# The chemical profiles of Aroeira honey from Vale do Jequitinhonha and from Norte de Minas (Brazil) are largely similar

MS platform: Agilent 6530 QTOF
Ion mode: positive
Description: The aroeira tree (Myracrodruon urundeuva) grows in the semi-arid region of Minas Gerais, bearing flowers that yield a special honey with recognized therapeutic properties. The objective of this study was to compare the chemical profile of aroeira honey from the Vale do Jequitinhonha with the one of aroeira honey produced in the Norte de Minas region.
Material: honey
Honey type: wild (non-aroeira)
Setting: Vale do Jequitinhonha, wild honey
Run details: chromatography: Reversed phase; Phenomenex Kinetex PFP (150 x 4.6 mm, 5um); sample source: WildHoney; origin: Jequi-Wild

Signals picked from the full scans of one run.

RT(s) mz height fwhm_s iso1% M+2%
644 105.034 1.4e3 6 - -
644 211.028 1.2e3 7 - -
644 183.103 1.1e3 11 - -
644 391.169 1.4e3 5 - -
644 382.147 1.3e3 6 - -
644 111.090 1.1e3 13 - -
644 130.066 1.0e3 7 - -
644 155.069 1.0e3 3 - -
645 289.126 1.4e3 6 - -
645 155.108 9.9e2 10 - -
645 413.122 9.1e2 7 - -
645 148.076 1.3e3 5 - -
645 216.122 1.1e3 7 - -
646 315.142 2.7e3 3 - -
646 583.290 9.2e2 5 - -
646 409.136 1.2e3 5 - -
646 449.792 1.2e3 17 - -
646 363.167 1.1e3 22 - -
646 126.949 1.0e3 23 - -
646 223.065 9.2e2 11 - -
647 223.096 1.8e3 9 - -
647 365.107 1.3e3 17 - -
647 285.125 3.1e3 19 - -
647 261.120 2.1e3 5 - -
647 449.178 1.1e3 8 - -
647 273.187 8.7e2 5 - -
648 304.175 1.2e3 4 - -
648 446.799 1.1e3 13 - -
648 120.084 9.7e2 3 - -
648 152.984 8.8e2 10 - -
648 247.133 2.7e3 6 - -
648 207.138 2.1e3 7 - -
648 393.299 1.5e3 13 - -
648 147.081 1.1e3 21 - -
648 321.132 1.1e3 2 - -
648 391.179 1.1e3 4 - -
648 221.155 1.0e3 4 - -
648 531.204 1.0e3 10 - -
648 145.101 1.0e3 6 - -
648 339.147 8.8e2 3 - -
648 154.976 8.7e2 5 - -
649 329.174 2.0e3 12 - -
649 245.080 1.6e3 17 - -
649 121.098 1.3e3 10 - -
649 147.117 1.2e3 5 - -
649 477.824 1.1e3 53 36 -
649 151.074 1.0e3 7 - -
649 171.116 9.8e2 8 - -
649 348.124 9.8e2 4 - -
649 297.133 9.5e2 5 - -
649 371.166 3.3e3 4 - -
649 133.928 1.5e3 26 - -
649 123.082 1.4e3 5 - -
649 269.132 9.6e2 5 - -
650 111.082 2.0e3 7 - -
650 116.931 1.4e3 26 - -
650 177.128 1.3e3 5 - -
650 209.118 1.1e3 4 - -
650 134.941 9.6e2 9 - -
650 131.086 9.5e2 4 - -
650 161.095 9.3e2 10 - -
650 205.123 3.1e3 5 - -
650 163.112 2.0e3 4 - -
650 271.116 1.9e3 8 - -
650 149.060 1.7e3 8 - -
650 135.117 1.4e3 5 - -
650 195.137 1.1e3 6 - -
650 181.124 1.1e3 5 - -
650 308.090 1.1e3 12 - -
650 113.059 8.9e2 6 - -
651 401.116 2.5e3 9 - -
651 400.216 1.7e3 4 - -
651 145.122 9.3e2 7 - -
651 139.077 1.5e3 9 - -
651 123.116 1.4e3 8 - -
651 279.160 1.3e3 38 - -
652 127.074 1.2e3 13 - -
652 353.161 1.1e3 4 - -
652 411.197 1.0e3 11 - -
652 243.942 8.8e2 31 - -
652 265.024 1.5e3 19 - -
652 425.162 1.3e3 4 43 -
652 167.035 1.3e3 17 - -
652 417.084 9.3e2 5 - -
652 293.098 9.0e2 4 - -
653 547.196 1.7e3 6 - -
653 150.127 1.7e3 15 - -
653 349.183 9.3e2 11 - -
653 153.094 9.0e2 6 - -
653 347.122 3.3e3 8 - -
653 365.119 3.0e3 5 - -
653 268.118 2.4e3 7 - -
653 265.104 1.6e3 12 - -
653 391.284 1.2e3 11 - -
654 195.101 1.8e3 7 - -
654 305.065 1.3e3 6 - -
654 341.154 1.2e3 6 - -
654 170.996 1.2e3 12 - -
654 200.059 9.2e2 6 - -
654 348.082 8.8e2 4 - -
655 167.107 1.8e3 5 - -
655 253.107 1.7e3 8 - -
655 241.105 1.2e3 7 - -
655 325.215 1.2e3 3 - -
655 209.113 1.1e3 6 - -
655 223.063 1.1e3 12 - -
655 346.158 9.3e2 11 - -
655 375.134 8.9e2 4 - -
655 193.121 1.8e3 5 - -
655 355.172 1.6e3 7 - -
655 481.167 1.4e3 5 - -
655 120.081 1.2e3 14 - -
655 257.070 1.1e3 4 - -
655 194.118 8.8e2 9 - -
656 112.956 1.6e3 33 - -
656 113.962 1.5e3 6 - -
656 363.110 1.4e3 14 - -
656 122.055 1.0e3 12 - -
656 128.144 9.7e2 15 - -
656 413.171 9.7e2 8 - -
656 105.037 8.9e2 6 - -
656 261.046 8.7e2 11 - -
656 347.203 2.9e3 16 - -
656 239.091 1.3e3 13 - -
656 504.301 1.2e3 5 - -
656 325.271 1.1e3 22 - -
656 373.180 1.0e3 9 - -
656 105.033 1.0e3 16 - -
656 159.083 1.0e3 14 - -
656 185.117 9.6e2 4 - -
656 393.141 9.5e2 4 - -
656 267.164 8.9e2 5 - -
657 177.055 1.5e3 6 - -
657 369.153 1.5e3 7 - -
657 549.212 1.3e3 18 - -
657 268.114 1.3e3 12 - -
657 399.143 1.0e3 5 - -
657 281.069 1.6e3 4 - -
657 411.190 1.1e3 11 - -
657 313.176 1.1e3 19 - -
657 153.137 1.0e3 19 - -
657 149.113 9.4e2 10 - -
657 388.167 9.0e2 8 - -
658 315.157 2.4e3 15 - -
658 318.166 2.3e3 3 34 -
658 309.131 2.1e3 11 - -
658 263.127 1.6e3 5 - -
658 193.050 1.5e3 4 - -
658 407.127 1.5e3 13 - -
658 245.080 1.3e3 4 - -
658 162.113 1.3e3 16 - -
658 179.071 1.1e3 18 - -
658 401.175 9.5e2 5 - -
658 348.122 9.2e2 10 - -
658 279.114 2.6e3 5 - -
658 127.039 1.7e3 5 - -
658 414.270 1.5e3 33 - -
658 361.147 1.4e3 21 - -
658 261.128 1.3e3 6 - -
658 485.199 1.2e3 4 - -
658 161.097 9.4e2 12 - -
659 165.092 3.0e3 7 - -
659 179.106 2.0e3 4 - -
659 150.128 1.4e3 5 - -
659 239.125 1.2e3 7 - -
659 150.113 1.1e3 6 - -
659 123.081 2.8e3 7 - -
659 287.151 1.0e3 5 - -
659 349.182 1.0e3 8 - -
659 409.140 9.6e2 16 - -
660 197.118 2.8e3 5 - -
660 219.100 2.4e3 4 - -
660 241.068 1.5e3 4 - -
660 245.075 1.3e3 4 - -
660 100.931 1.2e3 7 - -
660 475.328 1.5e3 5 - -
660 453.343 1.2e3 5 - -
661 165.128 1.2e3 11 - -
661 189.128 3.0e3 5 - -
661 147.117 1.9e3 8 - -
661 135.081 1.7e3 8 - -
661 151.075 1.2e3 4 - -
662 265.077 1.5e3 4 - -
662 391.282 1.4e3 8 - -
662 355.167 1.0e3 3 - -
662 163.038 9.9e2 12 - -
662 169.085 9.7e2 3 - -
662 251.090 9.2e2 4 - -
662 208.141 8.8e2 5 - -
662 207.138 2.9e3 6 - -
662 179.143 2.4e3 23 - -
662 119.086 1.9e3 25 - -
662 109.070 1.8e3 4 - -
662 133.928 1.8e3 33 - -
662 128.955 1.3e3 4 - -
662 257.100 1.1e3 10 - -
662 128.144 9.0e2 6 - -
663 371.169 2.6e3 7 - -
663 281.047 1.0e3 7 - -
663 473.828 9.5e2 13 - -
663 114.093 1.4e3 15 - -
663 207.033 1.3e3 24 - -
663 397.130 1.0e3 8 - -
663 143.061 9.3e2 20 - -
664 123.117 1.3e3 11 - -
664 249.109 8.9e2 4 - -
664 149.059 1.8e3 5 - -
664 617.145 9.5e2 2 - -
664 151.078 9.2e2 5 - -
664 131.049 9.0e2 6 - -
665 149.061 1.7e3 6 - -
665 336.166 2.1e3 3 - -
665 391.131 1.6e3 5 - -
665 346.156 1.1e3 4 - -
665 137.965 1.0e3 17 - -
666 401.114 2.2e3 8 27 -
666 120.081 1.5e3 45 - -
666 347.167 1.4e3 11 - -
666 268.064 1.2e3 5 - -
666 134.893 1.2e3 6 - -
666 153.137 1.0e3 8 - -
666 325.119 1.0e3 9 - -
666 149.097 1.0e3 10 - -
666 403.129 1.0e3 7 - -
666 352.095 9.4e2 10 - -
666 155.107 1.8e3 4 - -
666 274.173 1.7e3 8 - -
666 348.127 1.3e3 4 - -
666 365.108 1.1e3 6 - -
667 183.103 1.3e3 7 - -
667 341.091 9.5e2 4 - -
667 114.953 9.5e2 5 - -
667 327.143 2.4e3 7 34 -
667 145.101 2.2e3 4 - -
667 407.130 1.7e3 5 - -
667 268.119 1.3e3 5 - -
667 268.066 1.3e3 22 - -
667 343.177 1.3e3 5 - -
667 135.118 1.0e3 7 - -
667 231.107 9.7e2 2 - -
667 234.150 9.0e2 24 - -
667 179.067 8.7e2 5 - -
668 247.085 2.4e3 6 - -
668 369.155 2.2e3 3 - -
668 309.131 2.0e3 5 - -
668 281.067 2.0e3 3 - -
668 126.968 1.3e3 11 - -
668 221.077 1.2e3 5 - -
668 291.121 1.1e3 11 - -
668 299.110 1.0e3 7 - -
668 237.057 9.6e2 4 - -
668 133.063 9.2e2 5 - -
668 169.142 9.0e2 6 - -
668 334.153 9.0e2 4 - -
668 285.131 2.4e3 6 - -
668 109.029 1.9e3 5 - -
668 164.116 1.6e3 4 - -
668 150.124 1.2e3 6 - -
668 311.141 1.1e3 5 - -
668 382.148 9.7e2 14 - -
668 170.995 9.2e2 7 - -
669 201.080 1.4e3 7 - -
669 145.017 1.2e3 5 - -
669 111.010 9.7e2 13 - -
669 247.087 1.9e3 5 - -
669 265.022 1.5e3 8 - -
669 303.148 1.4e3 9 - -
669 373.184 9.1e2 6 - -
670 657.367 2.5e3 4 53 -
670 340.177 2.5e3 4 - -
670 317.118 1.4e3 11 - -
670 151.111 1.0e3 14 - -
670 393.195 9.7e2 5 - -
670 109.076 2.5e3 11 - -
670 287.148 1.7e3 20 - -
670 366.149 1.4e3 5 - -
670 133.058 1.0e3 4 - -
671 321.131 1.9e3 9 - -
671 444.242 1.9e3 4 - -
671 182.191 1.8e3 10 - -
671 269.133 1.6e3 6 - -
671 179.070 1.5e3 11 - -
671 449.791 1.4e3 19 - -
671 261.132 1.3e3 7 - -
671 149.117 1.1e3 8 - -
671 221.080 1.0e3 4 - -
671 357.146 1.0e3 8 - -
671 309.128 8.8e2 5 - -
671 116.976 1.5e3 25 - -
671 209.116 1.1e3 4 - -
671 548.330 1.1e3 3 - -
671 167.107 1.1e3 27 - -
671 362.216 9.8e2 3 - -
672 329.169 2.8e3 25 - -
672 311.149 1.7e3 6 - -
672 517.221 1.2e3 5 - -
672 251.123 1.2e3 4 - -
672 265.099 1.0e3 5 - -
672 368.065 9.2e2 6 - -
672 132.102 8.9e2 14 - -
672 361.149 8.8e2 9 - -
672 388.164 2.3e3 6 36 -
672 229.141 1.7e3 6 - -
672 350.102 1.4e3 10 - -
672 495.188 1.2e3 4 - -
672 150.112 9.0e2 6 - -
672 336.108 8.9e2 6 - -
672 127.112 8.9e2 9 - -
673 251.090 2.2e3 6 - -
673 305.063 1.6e3 5 - -
673 369.061 1.2e3 22 - -
673 243.941 9.2e2 39 - -
673 160.991 2.5e3 6 - -
673 201.124 1.5e3 53 - -
673 223.064 1.3e3 9 - -
673 943.994 1.1e3 7 - -
673 335.139 1.0e3 7 - -
673 317.120 1.0e3 5 - -
673 138.098 9.1e2 5 - -
673 221.116 8.8e2 21 - -
674 150.128 1.7e3 16 - -
674 111.090 1.2e3 23 - -
674 365.107 1.0e3 4 - -
674 229.143 1.1e3 10 - -
674 325.270 9.2e2 5 - -
675 371.167 2.1e3 3 - -
675 170.997 1.2e3 9 - -
675 175.114 1.1e3 4 - -
675 279.160 1.3e3 23 - -
675 127.024 1.2e3 6 - -
676 149.094 1.3e3 8 - -
676 309.122 1.3e3 7 - -
676 261.045 1.2e3 7 - -
676 169.085 1.1e3 5 - -
676 122.135 1.3e3 7 - -
676 274.172 1.2e3 4 - -
676 285.126 9.2e2 5 - -
677 244.942 2.0e3 55 - -
677 365.109 1.1e3 3 - -
677 209.050 1.0e3 4 - -
677 128.143 1.0e3 36 - -
677 265.073 9.1e2 5 - -
677 338.341 8.7e2 4 - -
677 393.189 2.6e3 6 30 -
677 186.149 1.6e3 70 - -
677 114.090 1.1e3 7 - -
678 123.081 2.5e3 7 - -
678 153.129 1.3e3 6 - -
678 245.079 1.2e3 17 - -
678 303.142 1.2e3 4 - -
678 134.944 9.6e2 2 - -
678 216.125 9.3e2 10 - -
678 151.076 9.3e2 14 - -
678 253.105 1.7e3 8 - -
678 123.117 1.4e3 11 - -
678 211.064 1.4e3 4 - -
678 127.073 1.2e3 19 - -
678 353.303 1.1e3 15 - -
678 373.182 9.2e2 7 - -
678 334.156 8.8e2 7 - -
678 112.973 8.8e2 9 - -
678 193.054 8.7e2 7 - -
679 239.126 1.5e3 8 - -
679 265.026 1.4e3 7 - -
679 243.124 1.1e3 15 - -
679 417.145 9.0e2 5 - -
679 122.055 8.7e2 8 - -
679 211.131 2.0e3 3 - -
679 273.100 1.5e3 5 - -
679 205.119 1.5e3 3 - -
679 347.205 1.4e3 5 - -
679 144.101 1.2e3 7 - -
679 167.035 1.2e3 7 - -
679 299.109 1.1e3 7 - -
679 163.115 1.1e3 9 - -
679 441.299 9.4e2 18 - -
679 277.067 9.3e2 3 - -
679 111.043 9.1e2 4 - -
680 111.012 9.1e2 12 - -
680 391.174 2.1e3 8 - -
680 371.151 2.1e3 4 - -
680 363.112 1.5e3 29 - -
680 207.031 1.2e3 13 - -
680 120.908 9.9e2 10 - -
680 135.082 9.6e2 8 - -
680 261.129 9.4e2 3 - -
680 349.183 9.3e2 15 - -
681 271.152 2.1e3 6 - -
681 227.129 1.3e3 4 - -
681 308.088 1.4e3 17 - -
681 110.071 1.1e3 2 - -
681 365.106 1.0e3 5 - -
681 446.796 9.5e2 15 - -
681 473.831 9.3e2 3 - -
682 268.118 2.1e3 6 - -
682 388.165 1.9e3 7 - -
682 701.391 1.8e3 4 - -
682 368.071 1.0e3 10 - -
682 207.101 9.2e2 4 - -
682 141.092 1.4e3 11 - -
